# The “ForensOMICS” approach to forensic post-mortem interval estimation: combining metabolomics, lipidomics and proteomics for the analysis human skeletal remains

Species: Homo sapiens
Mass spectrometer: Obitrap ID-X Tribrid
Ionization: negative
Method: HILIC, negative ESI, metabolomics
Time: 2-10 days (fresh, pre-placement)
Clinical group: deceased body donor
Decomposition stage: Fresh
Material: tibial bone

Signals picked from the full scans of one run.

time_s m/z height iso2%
631 692.654 5.6e4 -
631 677.549 4.7e4 -
632 917.742 8.3e4 -
633 943.757 1.6e5 -
633 922.744 4.1e4 -
635 666.638 4.0e4 -
636 766.691 5.1e4 -
636 395.264 3.6e4 -
637 698.620 8.8e4 35
637 710.655 6.8e4 -
638 973.768 6.9e4 -
639 686.619 4.2e4 -
639 740.675 7.0e4 -
639 835.652 4.3e4 -
640 899.707 8.0e4 70
641 797.507 9.8e4 -
641 770.685 3.8e4 -
641 838.615 1.2e5 -
643 911.735 5.8e4 -
643 929.729 5.2e4 -
644 799.507 4.2e4 -
646 954.742 1.5e5 -
648 978.758 1.6e5 -
650 877.553 4.2e4 -
653 950.771 4.2e4 -
654 949.768 7.1e4 -
654 946.776 3.8e4 -
654 945.773 3.6e4 -
655 784.701 6.0e4 -
655 753.545 2.2e5 -
655 680.654 7.9e4 -
655 756.546 6.3e4 -
658 712.636 8.0e4 38
664 755.544 1.2e5 -
666 831.561 1.7e5 24
666 754.548 1.3e5 -
666 954.757 1.2e5 -
666 794.722 4.7e4 -
667 989.793 1.3e5 22
667 820.737 6.5e4 -
